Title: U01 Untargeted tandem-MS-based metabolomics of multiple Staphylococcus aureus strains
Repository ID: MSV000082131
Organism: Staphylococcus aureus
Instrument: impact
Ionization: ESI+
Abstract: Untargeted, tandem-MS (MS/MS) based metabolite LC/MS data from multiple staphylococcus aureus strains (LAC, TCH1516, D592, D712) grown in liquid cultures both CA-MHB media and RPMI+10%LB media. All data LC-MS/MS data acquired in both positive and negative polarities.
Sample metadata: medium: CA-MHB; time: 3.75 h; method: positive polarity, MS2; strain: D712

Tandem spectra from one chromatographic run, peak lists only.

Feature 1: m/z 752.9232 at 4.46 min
m/z (Th),Relative intensity
215.1388,100
340.1617,44
453.2454,33
653.3622,31
226.1188,25
638.3498,24
635.3504,14
316.1869,14
425.2507,12
216.1426,12

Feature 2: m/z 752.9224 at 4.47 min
m/z (Th),Relative intensity
215.1389,100
340.1615,43
453.2455,33
226.1189,26
653.3608,25
638.3500,23
635.3502,12
425.2500,12
216.1419,12
316.1875,12

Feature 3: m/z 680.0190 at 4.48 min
m/z (Th),Relative intensity
527.2819,100
323.1722,62
205.1182,50
363.1788,50
226.1193,44
266.1252,43
616.8334,40
296.1603,38
628.2947,36
278.1485,35

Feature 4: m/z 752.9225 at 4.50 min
m/z (Th),Relative intensity
215.1390,100
340.1620,43
453.2462,34
653.3635,26
226.1186,26
638.3513,22
316.1877,12
425.2507,12
216.1422,12
635.3528,12

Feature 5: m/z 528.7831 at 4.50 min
m/z (Th),Relative intensity
284.1248,100
186.1237,65
155.0810,42
397.2097,35
219.1345,23
229.1553,23
369.2141,19
256.1311,17
141.1020,17
169.0968,16

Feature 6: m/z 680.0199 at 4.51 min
m/z (Th),Relative intensity
527.2798,100
266.1244,66
323.1714,62
226.1181,57
363.1766,56
419.7206,46
205.1191,42
120.0799,41
430.2289,38
616.8287,37

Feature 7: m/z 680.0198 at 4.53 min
m/z (Th),Relative intensity
527.2812,100
266.1248,69
226.1203,65
205.1188,63
323.1736,60
616.8348,49
363.1784,47
278.1508,39
430.2297,39
296.1605,37

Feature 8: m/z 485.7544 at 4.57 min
m/z (Th),Relative intensity
201.1388,100
132.0799,66
229.1333,43
257.1297,42
241.1544,32
217.1326,19
226.1195,16
245.1268,15
183.1506,13
212.1019,12

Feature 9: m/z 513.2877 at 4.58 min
m/z (Th),Relative intensity
245.1152,100
342.1816,41
455.2652,37
217.1334,26
171.1484,23
120.0794,20
472.2919,18
427.2702,17
195.1126,13
358.2130,12

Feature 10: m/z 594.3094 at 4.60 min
m/z (Th),Relative intensity
337.2216,100
317.1458,86
217.1340,73
183.1483,60
155.0814,56
235.1431,48
212.1022,46
365.2191,43
136.0744,41
252.1350,40

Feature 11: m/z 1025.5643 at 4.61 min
m/z (Th),Relative intensity
827.4283,100
1025.5649,52
828.4315,49
781.4592,48
583.3234,36
782.4620,20
829.4334,13
584.3254,11
455.2653,11
653.4008,9

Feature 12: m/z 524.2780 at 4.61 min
m/z (Th),Relative intensity
245.1150,100
171.1492,58
425.2114,41
342.1826,38
455.2655,36
217.1331,25
376.6839,22
425.7114,22
427.2696,18
120.0798,16

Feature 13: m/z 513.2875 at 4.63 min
m/z (Th),Relative intensity
245.1157,100
342.1814,48
455.2653,39
217.1332,35
120.0794,28
171.1487,27
427.2703,21
472.2912,18
195.1124,17
358.2131,13

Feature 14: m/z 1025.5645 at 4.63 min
m/z (Th),Relative intensity
827.4281,100
1025.5640,66
781.4588,43
828.4312,42
583.3229,32
782.4615,18
829.4338,11
584.3272,10
455.2655,9
653.4008,9

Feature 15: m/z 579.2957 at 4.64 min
m/z (Th),Relative intensity
229.1544,100
534.2168,24
212.1041,23
167.0820,18
309.1453,17
230.1572,16
169.0965,16
183.1492,15
185.0902,12
141.1010,12

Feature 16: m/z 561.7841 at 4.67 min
m/z (Th),Relative intensity
230.1130,100
136.0746,51
217.1329,37
235.1438,35
337.2240,34
365.2180,25
245.1290,21
155.0805,21
183.1487,20
213.0869,20

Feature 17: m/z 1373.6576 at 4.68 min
m/z (Th),Relative intensity
1373.6555,100
934.4141,57
440.2504,48
935.4174,27
229.1546,17
916.4043,11
441.2528,10
821.3306,10
534.2198,9
212.1027,8

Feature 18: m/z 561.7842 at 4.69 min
m/z (Th),Relative intensity
230.1137,100
136.0746,54
337.2246,38
217.1334,35
235.1430,35
155.0810,25
365.2188,24
213.0869,19
245.1289,18
252.1334,17

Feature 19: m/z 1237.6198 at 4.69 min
m/z (Th),Relative intensity
1100.5752,100
1101.5797,63
594.3237,60
440.2510,38
934.4155,38
1102.5840,23
838.4453,21
595.3259,20
229.1549,20
365.2193,19

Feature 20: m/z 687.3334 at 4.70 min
m/z (Th),Relative intensity
229.1545,100
217.0817,26
534.2195,22
212.1029,22
440.2499,15
230.1579,14
167.0811,11
288.1192,9
189.0864,8
309.1459,8

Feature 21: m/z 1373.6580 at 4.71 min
m/z (Th),Relative intensity
1373.6559,100
934.4146,74
440.2501,64
935.4173,34
229.1546,27
441.2532,16
916.4050,15
821.3295,13
534.2202,12
212.1025,12

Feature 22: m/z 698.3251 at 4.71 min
m/z (Th),Relative intensity
229.1547,100
217.0822,32
230.1585,16
212.1029,14
534.2227,14
440.2501,13
189.0866,10
288.1191,9
167.0796,8
185.0915,7

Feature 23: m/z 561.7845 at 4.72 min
m/z (Th),Relative intensity
230.1139,100
136.0749,66
337.2241,43
217.1335,40
235.1438,38
183.1488,30
155.0806,29
245.1290,21
365.2194,20
213.0868,20

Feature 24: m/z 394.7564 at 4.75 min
m/z (Th),Relative intensity
237.1344,100
350.2176,42
229.1547,41
166.0617,39
110.0701,32
136.0753,27
376.1966,27
251.1497,20
220.1062,20
209.1414,19

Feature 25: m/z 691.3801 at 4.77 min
m/z (Th),Relative intensity
244.1296,100
229.1543,43
215.1389,37
245.1282,21
217.1330,21
226.1555,15
147.0755,15
183.1488,10
233.0954,9
634.4318,8

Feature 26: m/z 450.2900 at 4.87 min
m/z (Th),Relative intensity
110.0696,100
348.1999,68
116.0681,61
251.1513,58
223.1573,56
183.1496,50
211.1452,39
392.2303,34
433.2916,34
243.1330,27

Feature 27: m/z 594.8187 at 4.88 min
m/z (Th),Relative intensity
226.1190,100
229.1553,72
245.1160,58
227.1051,44
326.2104,42
244.1299,40
217.0851,34
169.1338,33
110.0698,29
183.1484,29

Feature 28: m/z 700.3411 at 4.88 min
m/z (Th),Relative intensity
229.1546,100
244.1295,22
212.1031,21
534.2189,18
440.2516,16
243.0954,16
227.1019,16
230.1126,15
326.2088,15
211.1427,15

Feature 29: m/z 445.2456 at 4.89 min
m/z (Th),Relative intensity
136.0748,100
229.1547,77
217.1337,63
155.0805,38
245.1280,35
235.1440,34
286.1767,24
383.2291,22
399.2018,20
127.0853,13

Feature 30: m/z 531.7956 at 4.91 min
m/z (Th),Relative intensity
215.1388,100
284.1255,57
229.1554,43
183.1498,38
244.1299,33
155.0801,32
211.1423,30
187.1053,27
409.2397,27
183.1127,26

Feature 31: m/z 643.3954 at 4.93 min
m/z (Th),Relative intensity
244.1295,100
229.1539,33
226.1188,29
325.1884,26
147.0754,19
438.2720,14
245.1305,14
169.1329,13
217.1343,12
634.3942,12

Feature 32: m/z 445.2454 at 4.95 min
m/z (Th),Relative intensity
136.0747,100
229.1544,79
217.1337,57
155.0813,36
245.1290,32
235.1441,31
286.1762,24
383.2285,22
399.2028,16
127.0851,10

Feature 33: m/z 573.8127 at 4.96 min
m/z (Th),Relative intensity
171.1488,100
344.1821,95
455.2657,93
474.7445,93
227.1027,87
199.1080,76
342.1817,73
245.1281,61
475.2472,51
217.1334,49

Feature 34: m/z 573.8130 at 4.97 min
m/z (Th),Relative intensity
171.1489,100
474.7450,84
344.1823,81
455.2650,80
227.1030,79
342.1816,72
199.1080,62
245.1278,52
475.2471,51
217.1331,47

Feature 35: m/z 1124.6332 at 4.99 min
m/z (Th),Relative intensity
926.4987,100
1124.6356,89
781.4615,54
927.5016,51
583.3245,43
782.4640,24
584.3280,14
928.5045,14
455.2657,12
344.1829,11

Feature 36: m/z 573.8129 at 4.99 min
m/z (Th),Relative intensity
171.1492,100
455.2654,81
344.1822,77
474.7465,77
199.1070,69
342.1813,67
227.1032,59
245.1278,52
217.1339,46
475.2462,41

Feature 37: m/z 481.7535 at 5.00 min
m/z (Th),Relative intensity
120.0798,100
227.1024,75
217.1329,46
245.1290,35
326.1711,33
199.1093,32
223.1075,20
471.2235,13
121.0838,10
298.1748,9

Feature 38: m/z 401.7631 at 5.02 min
m/z (Th),Relative intensity
251.1501,100
364.2331,36
110.0704,34
166.0606,31
229.1538,31
223.1552,25
376.1966,18
234.1245,16
183.1489,16
252.1538,15

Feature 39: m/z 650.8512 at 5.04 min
m/z (Th),Relative intensity
230.1141,100
201.1231,30
337.2248,29
365.2190,28
173.1288,19
183.1479,18
300.1928,17
155.0808,16
244.1278,15
213.0869,15

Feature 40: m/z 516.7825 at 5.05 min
m/z (Th),Relative intensity
171.0765,100
116.0697,72
219.0782,69
348.2047,64
110.0699,61
461.2852,38
251.1518,36
279.1441,35
211.1440,35
223.1545,34

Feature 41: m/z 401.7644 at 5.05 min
m/z (Th),Relative intensity
251.1520,100
110.0690,36
229.1541,34
249.0974,32
166.0590,32
364.2308,32
234.1245,28
223.1562,26
183.1498,23
252.1555,18

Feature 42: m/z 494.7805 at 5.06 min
m/z (Th),Relative intensity
229.1548,100
245.1280,54
136.0738,54
217.1340,51
155.0820,41
120.0798,40
286.1772,37
171.1472,34
183.1479,32
399.2020,31

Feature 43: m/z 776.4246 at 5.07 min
m/z (Th),Relative intensity
245.1152,100
583.3251,31
230.1145,25
725.4167,20
296.1975,17
197.1275,16
331.1600,14
246.1178,13
626.3520,12
584.3231,12

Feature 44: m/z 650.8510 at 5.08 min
m/z (Th),Relative intensity
230.1148,100
183.1489,84
201.1242,75
229.1551,64
245.1269,62
211.1454,57
365.2211,50
217.1344,47
215.1421,40
337.2271,39

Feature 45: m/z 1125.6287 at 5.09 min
m/z (Th),Relative intensity
1125.6290,100
927.4896,51
344.1830,47
588.3023,36
584.3106,27
782.4534,27
781.4603,24
928.4864,24
926.5041,23
594.3259,20

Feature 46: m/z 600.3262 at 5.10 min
m/z (Th),Relative intensity
337.2254,100
583.3247,91
329.1828,87
217.1344,83
171.1125,74
245.1282,73
143.1166,65
235.1430,63
342.1843,58
344.1827,58

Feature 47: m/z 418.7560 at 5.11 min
m/z (Th),Relative intensity
251.1513,100
223.1538,87
110.0691,58
178.1313,40
120.0794,37
211.1416,29
183.1481,22
166.0623,21
166.0822,13
285.1366,13

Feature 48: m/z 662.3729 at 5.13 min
m/z (Th),Relative intensity
245.1132,100
397.2445,22
496.3129,21
583.3232,19
298.1759,17
455.2653,13
246.1157,13
342.1808,10
197.1279,10
584.3259,8

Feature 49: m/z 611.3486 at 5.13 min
m/z (Th),Relative intensity
245.1135,100
296.1972,28
197.1283,25
583.3234,23
455.2647,17
342.1807,17
169.1327,13
395.2642,12
246.1162,11
427.2686,8

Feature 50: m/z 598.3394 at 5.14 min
m/z (Th),Relative intensity
337.2252,100
329.1851,88
227.0983,72
199.1073,64
136.0743,60
183.1481,59
155.0785,57
583.3259,55
229.1546,52
217.1306,51

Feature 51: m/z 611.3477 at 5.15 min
m/z (Th),Relative intensity
245.1143,100
197.1289,38
296.1969,27
342.1824,23
169.1332,21
583.3231,21
455.2664,17
395.2650,14
246.1172,10
120.0801,10

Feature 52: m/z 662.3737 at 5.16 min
m/z (Th),Relative intensity
245.1124,100
397.2455,27
229.1551,26
298.1744,22
583.3228,21
455.2629,21
496.3130,18
342.1829,17
169.1330,15
246.1160,13

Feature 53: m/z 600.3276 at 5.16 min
m/z (Th),Relative intensity
245.1167,100
229.1535,58
337.2281,57
217.1340,52
263.1393,48
329.1843,36
155.0840,36
212.1036,34
211.1436,29
365.2149,28

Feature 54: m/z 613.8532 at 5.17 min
m/z (Th),Relative intensity
245.1142,100
197.1284,35
342.1843,29
296.2014,26
201.1248,20
169.1332,20
183.1506,19
455.2673,18
583.3246,17
229.1550,17

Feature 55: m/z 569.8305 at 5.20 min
m/z (Th),Relative intensity
244.1295,100
211.1424,68
455.2659,53
183.1487,52
245.1178,50
229.1555,45
136.0748,40
185.1638,38
217.1356,37
120.0825,37

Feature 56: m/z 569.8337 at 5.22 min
m/z (Th),Relative intensity
245.1154,100
455.2628,52
342.1812,45
213.1604,44
185.1656,37
244.1286,32
217.1313,29
227.1001,27
427.2651,27
358.2043,21

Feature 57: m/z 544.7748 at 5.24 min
m/z (Th),Relative intensity
211.1069,100
453.2119,44
116.0665,43
342.1762,40
155.0784,40
211.1457,37
454.1984,35
229.1537,33
233.1277,33
217.1322,29

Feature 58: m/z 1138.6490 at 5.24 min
m/z (Th),Relative intensity
1138.6511,100
940.5146,55
827.4332,39
941.5200,33
583.3268,31
781.4639,31
894.5392,20
782.4630,16
828.4371,15
455.2679,11

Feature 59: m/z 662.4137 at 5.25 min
m/z (Th),Relative intensity
244.1290,100
211.1414,13
245.1328,12
147.0738,12
251.1531,11
223.1565,11
310.2135,11
227.1023,9
229.1552,8
183.1495,8

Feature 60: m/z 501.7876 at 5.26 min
m/z (Th),Relative intensity
229.1545,100
217.1336,55
185.1647,50
136.0746,41
245.1291,33
286.1765,30
383.2297,27
155.0811,23
213.1605,22
183.1498,16

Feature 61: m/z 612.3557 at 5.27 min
m/z (Th),Relative intensity
199.1440,100
344.1819,82
171.1488,75
583.3219,69
227.1023,60
342.1822,43
199.1078,41
455.2654,38
245.1276,32
229.1179,29

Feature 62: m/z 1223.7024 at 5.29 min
m/z (Th),Relative intensity
1223.7014,100
926.4972,81
880.5291,57
927.5020,41
583.3237,38
881.5294,29
752.4695,16
584.3245,14
928.5017,12
455.2635,12

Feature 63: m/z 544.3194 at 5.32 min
m/z (Th),Relative intensity
229.1538,100
155.0810,98
116.0700,95
110.0703,83
201.1241,70
127.0856,63
173.1288,60
348.2039,53
383.2287,52
183.1479,49

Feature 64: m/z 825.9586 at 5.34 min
m/z (Th),Relative intensity
344.1815,100
583.3224,48
227.1025,42
725.4178,39
230.1138,33
707.4113,22
296.1971,22
199.1073,21
726.4208,18
455.2641,17

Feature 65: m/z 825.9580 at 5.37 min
m/z (Th),Relative intensity
344.1819,100
583.3236,52
725.4178,40
227.1030,39
230.1143,31
296.1967,25
707.4079,21
331.1614,20
199.1077,19
584.3270,19

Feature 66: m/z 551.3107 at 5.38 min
m/z (Th),Relative intensity
230.1140,100
229.1541,97
217.1321,67
245.1296,57
197.1282,54
185.1659,52
169.1329,43
455.2634,40
200.1408,38
342.1835,38

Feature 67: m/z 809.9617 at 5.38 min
m/z (Th),Relative intensity
360.1919,100
263.1392,35
361.1950,19
638.3514,6
264.1423,6
200.1393,6
229.1547,5
383.2275,5
228.1333,5
308.1967,4

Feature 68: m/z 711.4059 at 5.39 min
m/z (Th),Relative intensity
344.1820,100
227.1026,57
199.1076,40
583.3239,37
496.3128,32
397.2442,32
298.1765,27
229.1182,23
345.1850,18
455.2652,18

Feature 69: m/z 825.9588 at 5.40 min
m/z (Th),Relative intensity
344.1817,100
583.3257,47
227.1024,35
725.4179,34
230.1151,27
296.1964,25
199.1071,21
707.4066,20
584.3274,19
331.1593,17

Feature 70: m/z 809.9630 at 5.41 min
m/z (Th),Relative intensity
360.1923,100
263.1390,37
361.1957,22
638.3501,8
200.1392,6
264.1417,5
228.1342,4

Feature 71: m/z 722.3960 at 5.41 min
m/z (Th),Relative intensity
344.1817,100
227.1038,51
199.1077,48
397.2454,46
298.1764,44
496.3111,37
583.3233,36
296.1990,23
345.1863,21
229.1201,20

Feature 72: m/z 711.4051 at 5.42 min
m/z (Th),Relative intensity
344.1815,100
227.1030,56
199.1073,44
583.3227,39
397.2440,38
496.3114,35
298.1771,32
229.1182,25
455.2657,22
342.1809,20

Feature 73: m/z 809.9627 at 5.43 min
m/z (Th),Relative intensity
360.1930,100
263.1397,41
361.1979,22
200.1415,8
638.3489,7
264.1427,5
229.1555,4

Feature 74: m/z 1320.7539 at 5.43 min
m/z (Th),Relative intensity
1320.7568,100
926.4983,45
927.5020,25
583.3243,21
977.5811,18
978.5861,11
296.1967,9
395.2645,8
849.5219,8
928.5063,7

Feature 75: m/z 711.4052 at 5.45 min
m/z (Th),Relative intensity
344.1832,100
227.1005,61
229.1529,57
199.1067,42
298.1765,42
244.1318,36
397.2422,31
583.3270,30
245.1230,28
230.1149,28

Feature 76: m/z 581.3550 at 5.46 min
m/z (Th),Relative intensity
229.1530,100
136.0747,62
235.1461,43
110.0692,35
461.2894,29
183.1489,28
223.1539,21
251.1507,19
392.2266,18
348.2019,18

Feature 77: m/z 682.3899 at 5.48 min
m/z (Th),Relative intensity
360.1921,100
263.1397,53
340.1609,29
453.2509,25
361.1942,23
197.1275,21
296.2004,15
169.1328,14
653.3657,14
226.1208,13

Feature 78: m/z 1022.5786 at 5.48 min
m/z (Th),Relative intensity
360.1920,100
361.1954,21
263.1386,17
653.3611,16
453.2440,6
340.1622,5
654.3674,5
459.2586,4

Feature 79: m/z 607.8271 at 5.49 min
m/z (Th),Relative intensity
344.1831,100
337.2228,61
183.1517,54
211.1410,42
245.1254,40
155.0820,38
229.1561,35
252.1379,35
213.0829,34
136.0759,34

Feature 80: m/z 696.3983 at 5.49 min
m/z (Th),Relative intensity
229.1554,100
215.1380,78
285.1973,76
263.1377,72
245.1153,56
360.1907,52
628.3273,52
173.1258,42
244.1318,40
226.1231,38

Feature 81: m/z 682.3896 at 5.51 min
m/z (Th),Relative intensity
360.1917,100
263.1391,76
340.1632,37
453.2489,33
226.1212,28
361.1943,24
197.1267,21
229.1541,16
653.3577,15
230.1111,14

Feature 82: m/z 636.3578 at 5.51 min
m/z (Th),Relative intensity
583.3270,100
227.1019,71
120.0795,55
166.0848,54
455.2637,46
171.1489,35
199.1087,30
342.1825,30
326.1742,24
584.3299,24

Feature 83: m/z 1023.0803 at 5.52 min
m/z (Th),Relative intensity
360.1927,100
361.1954,25
263.1392,20
653.3604,15
453.2459,6
654.3631,5
340.1603,4
638.3531,4

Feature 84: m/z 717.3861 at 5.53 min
m/z (Th),Relative intensity
245.1144,100
583.3235,55
409.2088,53
508.2763,38
381.2136,30
169.1337,25
455.2678,22
584.3263,21
310.1383,20
342.1828,18

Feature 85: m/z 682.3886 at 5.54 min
m/z (Th),Relative intensity
360.1944,100
263.1391,81
340.1589,42
197.1285,30
169.1336,29
229.1524,24
226.1207,22
361.1965,22
173.1279,21
620.3442,19

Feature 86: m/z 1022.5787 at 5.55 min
m/z (Th),Relative intensity
360.1925,100
361.1952,27
263.1385,18
653.3618,11
453.2444,7
459.2589,6
654.3671,6

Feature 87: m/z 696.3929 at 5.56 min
m/z (Th),Relative intensity
245.1135,100
200.1391,45
583.3218,31
342.1795,21
638.3486,14
584.3251,13
455.2689,13
246.1163,12
228.1345,10
217.1342,10

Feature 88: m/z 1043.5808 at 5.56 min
m/z (Th),Relative intensity
245.1134,100
827.4272,43
583.3231,34
828.4314,22
584.3270,12
246.1157,11
455.2628,9
1032.6067,8
342.1805,8
355.1613,7

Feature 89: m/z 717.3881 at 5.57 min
m/z (Th),Relative intensity
245.1138,100
583.3221,45
229.1556,36
409.2090,33
455.2681,27
169.1325,24
217.1323,23
508.2730,20
227.1028,19
381.2130,19

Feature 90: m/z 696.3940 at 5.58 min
m/z (Th),Relative intensity
245.1137,100
200.1388,50
583.3245,33
342.1818,24
455.2645,19
638.3505,17
228.1346,14
246.1168,13
584.3254,11
472.2912,11

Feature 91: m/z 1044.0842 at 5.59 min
m/z (Th),Relative intensity
245.1131,100
827.4277,43
583.3232,35
828.4314,20
584.3267,12
246.1164,11
455.2653,9
1032.6082,7
342.1810,7
373.1711,7

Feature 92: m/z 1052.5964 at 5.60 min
m/z (Th),Relative intensity
245.1131,100
827.4286,43
583.3234,30
828.4324,20
941.0106,19
941.5118,15
246.1169,13
584.3259,11
455.2655,9
373.1730,8

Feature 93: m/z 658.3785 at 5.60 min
m/z (Th),Relative intensity
245.1151,100
583.3240,33
342.1831,27
455.2643,25
246.1198,16
183.1482,15
120.0816,15
217.1325,15
472.2940,14
584.3290,13

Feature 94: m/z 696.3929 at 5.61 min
m/z (Th),Relative intensity
245.1141,100
200.1389,48
583.3232,31
342.1821,23
455.2656,20
638.3497,17
246.1184,13
228.1347,12
584.3295,12
427.2715,11

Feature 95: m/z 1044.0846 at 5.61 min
m/z (Th),Relative intensity
245.1135,100
827.4291,40
583.3251,36
828.4326,20
584.3267,12
246.1161,12
455.2660,9
355.1635,8
342.1817,7
373.1716,7

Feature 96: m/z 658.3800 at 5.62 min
m/z (Th),Relative intensity
245.1130,100
583.3231,31
342.1794,28
455.2616,17
120.0791,16
427.2731,13
183.1502,12
188.0700,12
584.3259,12
211.1427,12

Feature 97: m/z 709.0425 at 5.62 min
m/z (Th),Relative intensity
200.1392,100
632.9984,50
633.3380,47
183.1493,32
228.1360,31
245.1142,28
633.6685,21
155.1187,21
183.1143,21
229.1553,20

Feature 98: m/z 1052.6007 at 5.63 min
m/z (Th),Relative intensity
245.1136,100
827.4290,38
583.3248,26
828.4296,20
941.5093,15
941.0134,12
246.1157,12
584.3239,10
200.1375,8
455.2691,8

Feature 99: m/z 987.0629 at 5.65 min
m/z (Th),Relative intensity
245.1142,100
583.3248,31
827.4269,23
246.1161,14
828.4351,13
455.2686,10
584.3238,9
342.1833,8
751.4260,7
215.1398,6

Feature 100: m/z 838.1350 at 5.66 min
m/z (Th),Relative intensity
245.1131,100
583.3226,34
653.3618,16
453.2448,16
340.1617,15
827.4291,13
455.2646,13
342.1826,13
821.4188,13
246.1158,12

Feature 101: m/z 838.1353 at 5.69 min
m/z (Th),Relative intensity
245.1133,100
583.3241,35
821.4150,18
653.3611,17
340.1622,16
453.2455,16
455.2653,14
246.1169,13
827.4312,13
342.1814,13

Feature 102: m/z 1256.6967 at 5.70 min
m/z (Th),Relative intensity
827.4282,100
245.1135,92
583.3226,57
828.4313,48
653.3623,43
654.3627,17
584.3268,16
453.2454,14
455.2647,14
1032.6012,13

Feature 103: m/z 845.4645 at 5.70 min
m/z (Th),Relative intensity
245.1136,100
843.4016,91
583.3242,42
342.1807,19
638.3475,17
229.1565,17
749.4288,17
340.1642,14
455.2671,14
453.2448,14

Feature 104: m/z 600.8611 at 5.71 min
m/z (Th),Relative intensity
229.1546,100
155.0801,26
183.1504,14
230.1557,13
223.1548,12
110.0688,12
348.2053,11
392.2286,10
399.2032,10
251.1507,10

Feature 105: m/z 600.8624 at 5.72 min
m/z (Th),Relative intensity
229.1554,100
110.0696,20
348.1993,15
155.0795,14
251.1512,12
230.1546,12
217.1341,12
120.0782,11
371.2061,10
183.1493,10

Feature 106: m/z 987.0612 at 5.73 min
m/z (Th),Relative intensity
245.1149,100
583.3232,27
827.4288,27
584.3256,16
828.4338,14
984.4777,13
342.1821,12
246.1175,11
455.2621,10
344.1873,10

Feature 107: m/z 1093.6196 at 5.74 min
m/z (Th),Relative intensity
344.1817,100
926.4957,44
927.5028,30
583.3229,24
227.1035,23
345.1859,18
472.2376,10
928.5039,9
638.3512,9
865.4799,9

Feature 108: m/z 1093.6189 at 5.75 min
m/z (Th),Relative intensity
344.1818,100
926.4974,52
927.5015,28
583.3243,28
345.1846,20
227.1027,18
584.3242,9
928.5029,9
472.2412,8
1032.6058,7

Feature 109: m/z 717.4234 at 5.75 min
m/z (Th),Relative intensity
344.1826,100
227.1043,48
583.3254,43
199.1075,32
310.2115,32
508.3503,27
409.2813,25
229.1563,17
229.1170,17
345.1825,14

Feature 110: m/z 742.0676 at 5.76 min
m/z (Th),Relative intensity
200.1390,100
666.0229,49
666.3567,41
666.6936,33
228.1334,21
344.1853,18
183.1477,15
183.1121,14
155.1185,14
667.3534,14

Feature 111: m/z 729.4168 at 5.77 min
m/z (Th),Relative intensity
344.1829,100
200.1387,95
583.3237,87
227.1026,55
638.3485,40
455.2638,38
342.1816,38
199.1072,34
584.3259,31
228.1348,30

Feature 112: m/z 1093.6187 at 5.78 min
m/z (Th),Relative intensity
344.1820,100
926.4965,46
927.4990,26
583.3245,24
227.1029,22
345.1857,18
584.3289,9
472.2396,8
1032.6057,8
229.1181,8

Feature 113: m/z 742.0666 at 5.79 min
m/z (Th),Relative intensity
200.1391,100
666.3546,41
666.0204,34
666.6900,27
228.1342,20
344.1847,15
183.1502,14
155.1165,13
183.1131,12
583.3333,11

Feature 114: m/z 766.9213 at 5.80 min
m/z (Th),Relative intensity
409.2083,100
344.1814,83
508.2759,81
583.3230,78
381.2136,58
169.1329,52
310.1403,44
227.1024,43
455.2647,28
584.3265,27

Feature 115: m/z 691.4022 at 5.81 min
m/z (Th),Relative intensity
583.3240,100
344.1820,96
227.1024,91
455.2652,57
199.1085,53
342.1822,50
584.3279,47
229.1168,43
245.1252,39
183.1483,33

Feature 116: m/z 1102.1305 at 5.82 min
m/z (Th),Relative intensity
344.1820,100
926.4965,44
927.4981,23
583.3240,22
227.1030,18
345.1841,16
991.0460,14
990.5484,12
472.2368,9
584.3253,7

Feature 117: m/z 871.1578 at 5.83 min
m/z (Th),Relative intensity
344.1814,100
583.3242,47
227.1027,35
653.3615,27
453.2445,23
340.1625,22
455.2660,18
638.3511,18
584.3256,17
345.1842,17

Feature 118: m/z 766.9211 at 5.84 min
m/z (Th),Relative intensity
409.2104,100
344.1799,89
583.3264,89
227.1027,63
381.2148,55
508.2738,48
245.1216,46
229.1547,45
480.2739,43
169.1334,43
